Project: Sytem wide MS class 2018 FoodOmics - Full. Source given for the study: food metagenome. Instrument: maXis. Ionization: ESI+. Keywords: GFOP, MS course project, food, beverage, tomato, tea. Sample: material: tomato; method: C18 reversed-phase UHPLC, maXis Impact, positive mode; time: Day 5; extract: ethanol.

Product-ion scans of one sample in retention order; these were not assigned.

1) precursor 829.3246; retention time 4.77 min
Abundant (over 20%): 635.2499 636.2526 667.2714 668.2823 797.2928 829.3245
Less abundant (5 to 20%): 472.1833 513.1951 514.1858 591.2579 613.2600 651.2137 675.2410 701.2511 798.3022 799.3209

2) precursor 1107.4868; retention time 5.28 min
Abundant (over 20%): 86.0982 116.0714 136.0769 143.1187 171.1146 187.1445 229.1557 1107.4928
Less abundant (5 to 20%): 211.1799 215.1380 216.0982 244.0932 254.1495 272.1623 1071.4585 1071.7289 1072.2294 1074.2183 1074.4604 1074.7190 1074.9677 1078.4774 1078.7277 1078.9705 1079.2264 1079.4735 1079.7218 1098.9561 1102.4779 1102.7241 1102.9768 1103.2339 1103.4822 1103.7251 1103.9701 1104.2229

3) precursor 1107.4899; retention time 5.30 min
Abundant (over 20%): 86.0985 116.0718 136.0768 143.1187 171.1127 187.1445 229.1546 1107.4911
Less abundant (5 to 20%): 117.0762 144.1241 211.1799 215.1399 240.1368 244.0914 254.1494 272.1619 367.2363 1043.4635 1046.4479 1050.2064 1067.4744 1067.9690 1072.2271 1074.7172 1078.4807 1078.7268 1078.9745 1079.2220 1079.4678 1079.7174 1102.4841 1102.9811 1103.2285 1103.4730 1103.7285 1104.2328

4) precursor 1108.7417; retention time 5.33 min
Abundant (over 20%): 86.0981 116.0720 136.0762 143.1182 171.1133 187.1456 229.1552 1107.2362
Less abundant (5 to 20%): 70.0696 117.0759 169.1302 211.1819 215.1395 221.0879 254.1492 272.1570 1043.2078 1045.9489 1050.4595 1071.4789 1071.9915 1074.2083 1078.2164 1078.4653 1078.7323 1078.9724 1079.2321 1079.4691 1102.4767 1102.7520 1103.2449 1103.4922 1106.2073 1106.7161 1106.9933 1108.7358

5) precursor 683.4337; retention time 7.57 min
Abundant (over 20%): 683.4322
Low abundance (up to 5%): 683.3456

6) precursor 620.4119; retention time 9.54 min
Abundant (over 20%): 393.9717 475.9960 477.9912 540.0064 558.0160 620.4108
Less abundant (5 to 20%): 289.9415 291.9391 331.9526 351.9614 413.9771 415.9739 455.9879 541.0086
Low abundance (up to 5%): 248.9817 269.9362 270.9843 287.9461 288.9350 309.9551 329.9579 333.9515 352.9494 353.9543 373.9661 391.9706 395.9690 411.9808 414.9759 456.9879 457.9869 478.9817 494.0051 495.9927 559.0225 602.0124

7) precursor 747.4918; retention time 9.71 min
Abundant (over 20%): 148.9983 599.5010 621.4825 622.4899 745.4738 747.4898
Less abundant (5 to 20%): 195.0026 301.2146 325.2133 465.2328 467.2526 489.2384 600.5100 623.4959 744.4688
Low abundance (up to 5%): 135.1161 150.0047 170.9795 200.9544 551.5133 577.5208 619.4716

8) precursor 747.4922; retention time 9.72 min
Abundant (over 20%): 148.9982 195.0022 467.2538 599.5063 621.4844 622.4924 745.4771 747.4906
Less abundant (5 to 20%): 167.0091 200.9544 216.9217 325.2110 443.2574 468.2614 489.2336 573.4879 577.5192 600.5046 623.4982 639.5082 744.4622
Low abundance (up to 5%): 485.2625 551.5048

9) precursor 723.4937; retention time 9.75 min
Abundant (over 20%): 148.9979 575.5045 597.4874 598.4927 599.5031 721.4778 723.4919
Less abundant (5 to 20%): 95.0875 109.1017 137.1351 150.0042 155.0104 263.2371 337.2732 443.2523 461.2615 467.2518 573.4886 576.5069 595.4684 596.4806 600.5043 601.5139 615.4974
Low abundance (up to 5%): 81.0728 123.1180 133.1017 147.1195 149.1315 183.0443 184.8892 239.2402 468.2588 551.4982 552.4981

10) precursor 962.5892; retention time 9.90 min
Abundant (over 20%): 962.5896
Less abundant (5 to 20%): 681.3541 683.3638 736.5291
Low abundance (up to 5%): 682.3448 684.3620 737.5281 769.4863 799.5330

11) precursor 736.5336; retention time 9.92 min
Abundant (over 20%): 736.5336
Low abundance (up to 5%): 184.0746 226.9545 482.3054 733.5407

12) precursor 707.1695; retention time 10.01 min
Abundant (over 20%): 707.1642
Low abundance (up to 5%): 226.9518

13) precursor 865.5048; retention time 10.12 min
Abundant (over 20%): 797.5175 798.5211
Less abundant (5 to 20%): 519.2988 799.5281
Low abundance (up to 5%): 218.9217 520.2941 559.2923 745.4741 800.5267 819.4924

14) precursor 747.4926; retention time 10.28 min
Abundant (over 20%): 148.9981 467.2521 599.5028 621.4890 622.4864 745.4767 747.4905
Less abundant (5 to 20%): 81.0704 167.0106 170.9783 195.0030 200.9520 301.2099 325.2116 443.2539 468.2589 485.2656 489.2357 600.5137 603.5270 623.4968 744.4655
Low abundance (up to 5%): 137.1332 263.2371 439.2228 465.2325 604.5323

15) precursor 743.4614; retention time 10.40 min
Abundant (over 20%): 148.9991 467.2519 599.5049 621.4886 743.4599
Less abundant (5 to 20%): 170.9799 325.2169 336.9274 461.2020 465.2391 489.2314 603.5396 741.4485

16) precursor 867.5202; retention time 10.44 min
Abundant (over 20%): 799.5334 800.5347
Less abundant (5 to 20%): 519.2946 801.5417
Low abundance (up to 5%): 158.9625 521.3096 561.2950 743.4660 745.4636 800.4536 802.5457 821.5117

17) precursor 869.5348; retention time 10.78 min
Abundant (over 20%): 801.5495 802.5510
Less abundant (5 to 20%): 521.3046 522.3104 743.4565 745.4677 803.5539
Low abundance (up to 5%): 226.9519 561.3022 746.4863

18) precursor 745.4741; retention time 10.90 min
Abundant (over 20%): 148.9986 621.4833 743.4604 745.4754
Less abundant (5 to 20%): 216.9229 226.9495 301.2102 443.2615 465.2345 466.2380 467.2540 487.2191 489.2397 599.4957 622.4953 742.4944 742.9930

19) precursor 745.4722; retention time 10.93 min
Abundant (over 20%): 148.9981 743.4607 745.4727
Less abundant (5 to 20%): 226.9511 301.2157 317.8792 443.2559 465.2373 467.2499 468.2580 489.2330 599.5041 600.5055 621.4788 622.4865 709.3795

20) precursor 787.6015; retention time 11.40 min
Abundant (over 20%): 187.0373 785.5505 786.0513 787.6013
Less abundant (5 to 20%): 188.0405 558.8380 623.5526 624.5544
Low abundance (up to 5%): 205.0468 226.9547 317.8781 626.8295

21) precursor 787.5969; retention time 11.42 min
Abundant (over 20%): 187.0371 785.5495 786.0511 787.5964
Less abundant (5 to 20%): 188.0404 205.0496 216.9230 226.9477 508.8688 558.8425 623.5538 624.5493 626.8383
Low abundance (up to 5%): 158.9658

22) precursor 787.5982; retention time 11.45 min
Abundant (over 20%): 187.0367 785.5470 786.0494 787.5970
Less abundant (5 to 20%): 188.0420 205.0446 216.9224 226.9499 317.8759 623.5590
Low abundance (up to 5%): 558.8463 785.4763

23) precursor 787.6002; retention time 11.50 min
Abundant (over 20%): 187.0367 787.5998
Less abundant (5 to 20%): 188.0413 205.0474 216.9224 226.9528 623.5536 785.5492 786.0560
Low abundance (up to 5%): 295.8995 317.8750 508.8724 558.8488 598.8284 785.4693

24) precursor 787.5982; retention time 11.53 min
Abundant (over 20%): 187.0373 787.6032
Less abundant (5 to 20%): 188.0414 226.9534 317.8771 623.5535 785.5329
Low abundance (up to 5%): 218.9222 508.8624 558.8454 624.5540 785.5928

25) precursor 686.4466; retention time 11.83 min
Abundant (over 20%): 686.4460
Less abundant (5 to 20%): 195.9715 226.9510 295.8975 317.8778 368.9528 436.9455 476.9319 671.1252

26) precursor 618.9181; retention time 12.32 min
Abundant (over 20%): 368.9469 413.9769 455.9858 477.9868 540.0049 558.0160 615.5784 616.5806
Less abundant (5 to 20%): 226.9475 289.9460 393.9729 475.9998

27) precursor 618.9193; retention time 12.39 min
Abundant (over 20%): 393.9725 436.9412 455.9970 475.9915 477.9857 540.0060 558.0195 615.5770 616.5876
Less abundant (5 to 20%): 368.9511

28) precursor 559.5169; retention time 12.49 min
Abundant (over 20%): 559.5190
Less abundant (5 to 20%): 158.9642 216.9239 226.9538 295.9014

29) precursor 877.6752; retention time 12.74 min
Abundant (over 20%): 877.6738
Less abundant (5 to 20%): 745.4791
Low abundance (up to 5%): 226.9481 541.9259 743.4583 746.4807 875.6624

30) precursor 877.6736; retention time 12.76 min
Abundant (over 20%): 877.6757
Low abundance (up to 5%): 743.4391 745.4763 875.6571
